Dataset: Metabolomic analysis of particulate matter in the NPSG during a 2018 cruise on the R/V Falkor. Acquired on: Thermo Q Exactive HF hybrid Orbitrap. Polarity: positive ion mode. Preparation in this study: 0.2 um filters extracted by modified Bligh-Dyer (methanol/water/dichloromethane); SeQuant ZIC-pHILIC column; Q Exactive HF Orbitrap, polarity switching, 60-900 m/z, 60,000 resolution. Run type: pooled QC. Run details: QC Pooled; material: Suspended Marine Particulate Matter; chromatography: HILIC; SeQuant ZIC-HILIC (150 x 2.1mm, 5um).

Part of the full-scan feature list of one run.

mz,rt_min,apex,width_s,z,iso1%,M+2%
259.129,8.71,2.0e5,10,-,-,-
345.003,8.71,1.9e5,68,-,-,-
290.002,8.71,7.0e4,61,-,-,-
504.012,8.71,5.3e4,50,-,-,-
105.091,8.71,4.9e4,46,-,-,-
163.075,8.71,4.6e4,12,-,-,-
149.063,8.72,1.2e5,16,-,-,-
87.045,8.72,5.7e4,14,-,-,-
136.076,8.72,4.0e4,12,-,-,-
714.028,8.75,1.6e5,72,-,-,-
347.000,8.75,9.7e4,63,-,-,-
223.064,8.75,4.8e4,11,-,-,-
451.009,8.75,3.8e4,12,-,-,-
272.149,8.75,3.5e4,7,-,-,-
715.543,8.77,4.1e4,12,-,-,-
266.160,8.79,4.7e4,20,-,-,-
147.100,8.80,1.0e5,19,-,-,-
126.103,8.80,3.6e4,8,-,-,-
90.055,8.82,1.0e5,23,-,-,-
181.999,8.82,9.8e4,67,-,-,-
712.032,8.82,4.7e4,12,-,-,-
115.557,8.82,4.2e4,6,-,-,-
557.534,8.82,3.4e4,8,-,-,-
142.010,8.83,5.2e4,18,-,-,-
142.054,8.83,4.6e4,13,-,-,-
199.014,8.83,4.5e4,11,-,-,-
84.056,8.83,3.7e4,12,-,-,-
209.154,8.83,3.4e4,8,-,-,-
213.099,8.85,1.8e5,148,-,-,-
398.006,8.85,6.0e4,37,-,-,-
502.015,8.85,3.7e4,15,-,-,-
197.154,8.85,3.7e4,6,-,-,-
111.039,8.86,1.1e5,56,-,-,-
724.014,8.86,8.1e4,66,-,-,-
105.043,8.86,4.5e4,47,-,-,-
113.071,8.86,4.1e4,21,-,-,-
259.987,8.86,4.0e4,11,-,-,-
173.916,8.86,3.5e4,9,-,-,-
239.164,8.88,4.2e4,9,-,-,-
169.050,8.88,3.8e4,6,-,-,-
289.139,8.89,2.2e5,14,-,-,-
291.999,8.89,4.1e4,10,-,-,-
506.010,8.89,4.0e4,19,-,-,-
288.005,8.89,3.3e4,11,-,-,-
154.123,8.91,4.5e4,41,-,-,-
200.002,8.91,4.1e4,30,-,-,-
220.118,8.91,3.2e4,6,-,-,-
329.134,8.92,6.7e4,28,-,-,-
555.535,8.92,6.6e4,44,-,-,-
762.025,8.92,4.8e4,23,-,-,-
198.149,8.92,4.5e4,6,-,-,-
90.061,8.92,4.0e4,14,-,-,-
198.040,8.92,3.6e4,7,-,-,-
558.051,8.94,6.4e4,16,-,-,-
93.041,8.94,5.3e4,44,-,-,-
167.958,8.94,4.8e4,30,-,-,-
71.038,8.97,1.0e5,31,-,-,-
165.961,8.97,4.9e4,29,-,-,-
183.996,8.98,9.6e4,67,-,-,-
716.542,8.98,5.1e4,28,-,-,-
445.055,9.00,2.3e5,23,-,-,-
495.063,9.00,2.3e5,28,-,-,-
174.988,9.00,1.4e5,63,-,-,-
337.051,9.00,1.3e5,33,-,-,-
449.049,9.00,9.2e4,18,-,-,-
88.064,9.00,8.8e4,63,-,-,-
714.566,9.00,7.7e4,21,1,61,-
553.559,9.00,7.0e4,31,-,-,-
416.556,9.00,6.7e4,26,-,-,-
554.537,9.00,6.3e4,28,-,-,-
91.543,9.00,5.8e4,25,-,-,-
602.016,9.00,4.7e4,13,-,-,-
157.987,9.00,3.4e4,6,-,-,-
194.070,9.00,3.0e4,8,-,-,-
420.550,9.01,1.6e5,20,-,-,-
289.041,9.01,1.3e5,39,-,-,-
365.550,9.01,1.1e5,26,-,-,-
230.047,9.01,8.4e4,50,-,-,-
443.058,9.01,6.9e4,33,-,-,-
173.991,9.01,6.3e4,55,-,-,-
363.553,9.01,5.6e4,14,-,-,-
83.536,9.01,4.4e4,17,-,-,-
654.072,9.01,3.9e4,14,-,-,-
873.075,9.03,1.8e5,27,-,-,-
418.553,9.03,1.7e5,25,-,-,-
366.549,9.03,8.3e4,29,-,-,-
710.570,9.03,4.2e4,9,-,-,-
227.334,9.03,3.6e4,11,-,-,-
344.041,9.05,2.2e5,44,-,-,-
874.073,9.05,1.7e5,27,1,88,65
872.076,9.05,1.5e5,23,-,-,-
170.010,9.05,1.3e5,55,-,-,-
341.045,9.05,1.2e5,40,-,-,-
313.545,9.05,9.1e4,23,-,-,-
185.981,9.05,7.8e4,52,-,-,-
473.554,9.05,6.7e4,18,-,-,-
870.079,9.05,6.6e4,22,-,-,-
554.557,9.05,6.1e4,27,-,-,-
551.561,9.05,5.7e4,28,-,-,-
878.067,9.05,4.7e4,14,-,-,-
599.021,9.05,4.3e4,10,-,-,-
470.559,9.05,4.2e4,6,-,-,-
557.533,9.05,3.4e4,9,-,-,-
447.052,9.06,2.0e5,28,-,-,-
662.061,9.06,1.9e5,36,-,-,-
419.552,9.06,1.8e5,24,-,-,-
183.984,9.06,1.8e5,56,-,-,-
603.066,9.06,1.4e5,32,-,-,-
103.051,9.06,1.4e5,39,-,-,-
713.568,9.06,1.3e5,5,-,-,-
505.048,9.06,1.3e5,24,-,-,-
397.045,9.06,1.1e5,37,-,-,-
871.078,9.06,9.8e4,25,-,-,-
472.555,9.06,8.7e4,16,-,-,-
392.051,9.06,8.5e4,33,-,-,-
394.048,9.06,7.1e4,17,-,-,-
711.570,9.06,5.9e4,19,-,-,-
471.557,9.06,5.8e4,22,-,-,-
760.027,9.06,5.7e4,23,-,-,-
367.547,9.06,5.7e4,17,-,-,-
819.072,9.06,5.2e4,7,-,-,-
611.055,9.06,5.1e4,19,-,-,-
500.054,9.06,4.9e4,19,-,-,-
666.054,9.06,4.8e4,10,-,-,-
130.980,9.06,4.1e4,33,-,-,-
553.539,9.06,4.1e4,7,-,-,-
216.086,9.06,3.4e4,9,-,-,-
609.057,9.08,1.6e5,27,-,-,-
723.052,9.08,1.5e5,36,-,-,-
552.560,9.08,1.2e5,8,-,-,-
604.065,9.08,1.2e5,13,-,-,-
664.058,9.08,1.1e5,26,-,-,-
364.552,9.08,1.0e5,20,-,-,-
452.045,9.08,1.0e5,32,-,-,-
310.550,9.08,8.1e4,27,-,-,-
219.960,9.08,7.2e4,57,-,-,-
421.549,9.08,7.0e4,28,-,-,-
182.970,9.08,6.5e4,58,-,-,-
234.041,9.08,5.4e4,30,-,-,-
761.026,9.08,5.4e4,7,-,-,-
715.543,9.08,5.2e4,15,-,-,-
556.534,9.08,4.9e4,17,-,-,-
656.069,9.09,1.5e5,33,-,-,-
192.123,9.09,1.4e5,17,-,-,-
549.065,9.09,1.2e5,18,-,-,-
417.555,9.09,1.1e5,28,-,-,-
312.547,9.09,9.8e4,32,-,-,-
712.569,9.09,8.4e4,26,-,-,-
601.018,9.09,6.9e4,19,-,-,-
600.020,9.09,4.9e4,22,-,-,-
95.546,9.09,4.7e4,28,-,-,-
141.067,9.09,3.6e4,13,-,-,-
311.549,9.11,1.1e5,26,-,-,-
191.074,9.11,7.4e4,16,-,-,-
128.983,9.11,5.8e4,51,-,-,-
181.986,9.12,1.5e5,58,-,-,-
184.967,9.12,7.1e4,60,-,-,-
236.987,9.12,5.0e4,37,-,-,-
195.069,9.14,1.3e5,14,-,-,-
100.113,9.14,1.0e5,245,-,-,-
232.044,9.14,1.0e5,46,-,-,-
176.992,9.14,5.3e4,48,-,-,-
205.986,9.15,2.1e5,55,-,-,-
172.007,9.15,1.1e5,56,-,-,-
175.108,9.15,7.5e4,13,-,-,-
228.123,9.15,3.7e4,6,-,-,-
234.990,9.15,3.6e4,15,-,-,-
177.127,9.15,3.2e4,4,-,-,-
209.981,9.17,9.8e4,52,-,-,-
171.994,9.17,8.4e4,63,-,-,-
221.957,9.17,5.0e4,40,-,-,-
153.984,9.18,2.0e5,63,-,-,-
174.995,9.18,1.4e5,61,-,-,-
269.125,9.20,2.1e5,8,-,-,-
186.160,9.20,2.0e5,10,-,-,-
90.092,9.20,1.1e5,15,-,-,-
183.161,9.20,5.4e4,23,-,-,-
211.984,9.21,1.3e5,60,-,-,-
122.071,9.21,1.1e5,12,-,-,-
217.963,9.21,6.0e4,46,-,-,-
115.557,9.21,4.7e4,30,-,-,-
95.049,9.23,4.8e4,13,-,-,-
113.071,9.23,4.3e4,6,-,-,-
250.907,9.24,6.5e4,31,-,-,-
163.112,9.24,3.7e4,6,-,-,-
121.065,9.24,3.2e4,10,-,-,-
209.987,9.26,2.1e5,55,-,-,-
292.927,9.26,6.1e4,48,-,-,-
186.971,9.26,4.2e4,7,-,-,-
101.108,9.28,1.9e5,11,-,-,-
168.954,9.28,1.4e5,53,-,-,-
130.098,9.28,9.6e4,8,-,-,-
184.145,9.28,7.9e4,11,-,-,-
128.118,9.29,5.9e4,34,-,-,-
263.932,9.29,5.7e4,34,-,-,-
301.906,9.29,5.4e4,47,-,-,-
132.984,9.29,3.5e4,8,-,-,-
266.914,9.31,4.8e4,17,-,-,-
86.097,9.31,4.6e4,6,-,-,-
320.171,9.31,4.2e4,9,-,-,-
198.149,9.31,3.5e4,6,-,-,-
246.117,9.32,1.7e5,17,-,-,-
121.068,9.32,1.6e5,6,-,-,-
140.107,9.32,5.6e4,130,-,-,-
201.123,9.34,5.3e4,10,-,-,-
157.987,9.34,4.9e4,19,-,-,-
117.955,9.35,1.1e5,65,-,-,-
293.923,9.35,9.0e4,29,-,-,-
265.930,9.35,7.8e4,34,-,-,-
293.931,9.35,6.4e4,38,-,-,-
279.950,9.35,5.1e4,18,-,-,-
162.076,9.37,6.8e4,26,-,-,-
347.145,9.37,6.0e4,21,-,-,-
383.852,9.37,4.7e4,10,-,-,-
117.991,9.38,1.2e5,21,-,-,-
120.066,9.38,8.0e4,26,-,-,-
95.049,9.38,6.5e4,12,-,-,-
133.968,9.38,5.8e4,33,-,-,-
267.927,9.38,5.7e4,36,-,-,-
234.929,9.38,4.2e4,17,-,-,-
159.936,9.40,2.3e5,18,-,-,-
127.087,9.40,2.3e5,23,-,-,-
294.885,9.40,2.3e5,21,1,22,-
73.077,9.40,2.2e5,21,-,-,-
168.961,9.40,2.1e5,63,-,-,-
75.056,9.40,1.8e5,126,-,-,-
126.103,9.40,1.5e5,22,-,-,-
170.958,9.40,1.5e5,46,-,-,-
217.894,9.40,1.5e5,8,-,-,-
126.066,9.40,1.3e5,6,-,-,-
215.897,9.40,1.3e5,7,-,-,-
113.071,9.40,1.0e5,94,-,-,-
140.082,9.40,9.8e4,7,-,-,-
152.082,9.40,8.1e4,7,-,-,-
214.943,9.40,8.1e4,18,-,-,-
138.103,9.40,7.0e4,15,-,-,-
177.946,9.40,6.6e4,20,-,-,-
199.966,9.40,6.6e4,77,-,-,-
84.056,9.40,6.1e4,31,-,-,-
144.113,9.40,5.9e4,8,-,-,-
137.063,9.40,5.3e4,11,-,-,-
242.139,9.40,3.8e4,22,-,-,-
109.076,9.43,1.3e5,65,-,-,-
277.953,9.43,9.9e4,21,-,-,-
252.904,9.43,7.9e4,27,-,-,-
164.128,9.43,5.4e4,6,-,-,-
108.081,9.43,3.9e4,8,-,-,-
186.028,9.44,2.1e5,24,-,-,-
296.882,9.44,1.3e5,23,-,-,-
292.888,9.44,1.3e5,26,-,-,-
145.001,9.44,1.2e5,23,-,-,-
311.817,9.44,9.8e4,15,-,-,-
275.956,9.44,8.0e4,23,-,-,-
313.814,9.44,6.5e4,17,-,-,-
185.034,9.44,6.0e4,48,-,-,-
236.926,9.44,5.4e4,25,-,-,-
236.971,9.44,4.3e4,9,-,-,-
99.980,9.46,2.2e5,26,-,-,-
101.977,9.46,7.7e4,21,-,-,-
298.879,9.46,4.4e4,14,-,-,-
216.963,9.47,9.1e4,9,-,-,-
261.984,9.47,4.2e4,6,-,-,-
257.990,9.49,2.0e5,10,-,-,-
259.987,9.49,1.6e5,15,-,-,-
103.087,9.49,1.5e5,36,-,-,-
214.975,9.49,1.1e5,7,-,-,-
144.004,9.49,9.6e4,27,-,-,-
160.018,9.49,9.3e4,28,-,-,-
218.960,9.49,8.6e4,9,-,-,-
242.987,9.49,7.9e4,6,-,-,-
217.008,9.49,7.6e4,6,-,-,-
210.076,9.49,6.8e4,24,-,-,-
202.992,9.49,5.8e4,5,-,-,-
112.051,9.49,4.6e4,20,-,-,-
240.023,9.50,2.3e5,23,-,-,-
190.107,9.50,2.2e5,35,-,-,-
139.972,9.50,1.4e5,9,-,-,-
242.021,9.50,1.1e5,8,-,-,-
180.999,9.50,1.1e5,5,-,-,-
257.102,9.50,6.6e4,24,-,-,-
141.970,9.50,5.7e4,6,-,-,-
244.984,9.50,5.0e4,4,-,-,-
214.144,9.50,4.5e4,10,-,-,-
187.144,9.50,4.4e4,12,-,-,-
185.081,9.52,1.3e5,281,-,-,-
156.077,9.52,1.2e5,23,-,-,-
159.077,9.52,1.0e5,14,-,-,-
102.128,9.52,7.9e4,93,-,-,-
147.117,9.52,5.8e4,17,-,-,-
95.546,9.52,5.8e4,28,-,-,-
118.123,9.52,5.7e4,19,-,-,-
198.149,9.52,5.4e4,7,-,-,-
360.238,9.52,5.3e4,7,-,-,-
251.985,9.52,5.2e4,8,-,-,-
170.140,9.52,4.7e4,13,-,-,-
216.086,9.52,4.7e4,25,-,-,-
297.170,9.52,4.6e4,9,-,-,-
299.149,9.52,4.2e4,5,-,-,-
114.103,9.54,8.9e4,87,-,-,-
185.154,9.55,4.6e4,29,-,-,-
220.118,9.57,1.1e5,26,-,-,-
346.223,9.57,1.1e5,104,-,-,-
203.092,9.57,5.8e4,37,-,-,-
294.155,9.57,5.3e4,19,-,-,-
374.217,9.57,5.0e4,23,-,-,-
197.096,9.57,4.8e4,8,-,-,-
227.091,9.57,4.3e4,8,-,-,-
149.060,9.57,4.3e4,9,-,-,-
175.112,9.57,4.1e4,7,-,-,-
106.038,9.57,3.6e4,8,-,-,-
111.069,9.58,1.9e5,19,-,-,-
157.170,9.58,1.8e5,96,-,-,-
171.065,9.58,1.4e5,104,-,-,-
250.129,9.58,8.9e4,183,-,-,-
396.970,9.58,5.8e4,24,-,-,-
148.043,9.58,5.5e4,6,-,-,-
199.133,9.58,5.2e4,15,-,-,-
315.180,9.58,5.1e4,14,-,-,-
245.969,9.58,4.5e4,20,-,-,-
329.158,9.58,4.4e4,5,-,-,-
184.105,9.58,4.4e4,5,-,-,-
251.128,9.58,4.4e4,11,-,-,-
348.202,9.60,1.2e5,224,-,-,-
236.953,9.60,1.1e5,211,-,-,-
163.112,9.60,7.0e4,153,-,-,-
311.185,9.60,4.7e4,32,-,-,-
352.980,9.60,4.3e4,7,-,-,-
122.689,9.60,3.5e4,7,-,-,-
303.959,9.61,7.6e4,84,-,-,-
237.954,9.61,5.6e4,14,-,-,-
231.123,9.61,4.8e4,38,-,-,-
110.072,9.63,1.6e5,260,-,-,-
218.139,9.63,1.2e5,52,-,-,-
130.047,9.63,7.7e4,19,-,-,-
259.113,9.63,7.2e4,9,-,-,-
196.097,9.63,5.2e4,14,-,-,-
240.998,9.63,5.2e4,29,-,-,-
115.557,9.63,5.0e4,5,-,-,-
285.133,9.63,4.8e4,18,-,-,-
152.082,9.63,4.4e4,26,-,-,-
223.987,9.64,1.2e5,207,-,-,-
218.103,9.64,5.1e4,47,-,-,-
108.081,9.64,4.8e4,8,-,-,-
260.186,9.64,4.2e4,5,-,-,-
222.024,9.64,4.1e4,7,-,-,-
182.165,9.64,4.0e4,7,-,-,-
247.167,9.64,3.6e4,8,-,-,-
95.050,9.66,8.4e4,18,-,-,-
165.064,9.67,8.6e4,25,-,-,-
143.070,9.67,5.6e4,136,-,-,-
223.097,9.67,4.8e4,25,-,-,-
227.018,9.69,1.8e5,214,-,-,-
142.002,9.69,1.1e5,198,-,-,-
169.122,9.69,7.2e4,370,-,-,-
189.076,9.69,6.3e4,56,-,-,-
179.143,9.69,5.2e4,16,-,-,-
98.995,9.69,4.7e4,13,-,-,-
126.035,9.69,4.5e4,11,-,-,-
153.033,9.69,4.3e4,12,-,-,-
253.143,9.70,9.4e4,108,-,-,-
178.963,9.70,5.8e4,45,-,-,-
450.270,9.70,5.0e4,11,-,-,-
320.207,9.72,1.8e5,217,-,-,-
308.170,9.72,1.3e5,167,-,-,-
179.997,9.72,9.6e4,87,-,-,-
170.089,9.72,7.4e4,317,-,-,-
258.134,9.72,7.0e4,192,-,-,-
292.139,9.72,5.8e4,153,-,-,-
280.176,9.72,5.7e4,22,-,-,-
318.228,9.72,5.5e4,27,-,-,-
238.988,9.73,1.2e5,212,-,-,-
201.112,9.73,1.1e5,467,-,-,-
337.205,9.73,4.9e4,15,-,-,-
142.123,9.73,4.7e4,9,-,-,-
113.096,9.73,4.2e4,20,-,-,-
207.138,9.73,4.1e4,15,-,-,-
163.033,9.75,2.4e5,145,-,-,-
206.102,9.75,2.0e5,15,-,-,-
167.107,9.75,1.7e5,398,-,-,-
131.118,9.75,1.5e5,123,-,-,-
276.181,9.75,1.4e5,107,-,-,-
302.925,9.75,6.4e4,45,-,-,-
266.160,9.75,5.5e4,56,-,-,-
120.066,9.75,5.0e4,11,-,-,-
179.054,9.75,4.4e4,5,-,-,-
138.028,9.76,1.0e5,217,-,-,-
225.207,9.76,7.6e4,208,-,-,-
223.133,9.76,7.3e4,432,-,-,-
352.197,9.76,7.2e4,202,-,-,-
398.994,9.76,6.1e4,44,-,-,-
436.254,9.76,5.9e4,183,-,-,-
242.139,9.76,5.8e4,207,-,-,-
360.202,9.76,5.2e4,78,-,-,-
292.212,9.76,4.6e4,9,-,-,-
198.149,9.76,4.5e4,15,-,-,-
327.180,9.76,4.3e4,12,-,-,-
438.270,9.76,4.1e4,11,-,-,-
138.055,9.76,4.0e4,23,-,-,-
136.022,9.76,3.3e4,6,-,-,-
318.191,9.78,2.0e5,212,-,-,-
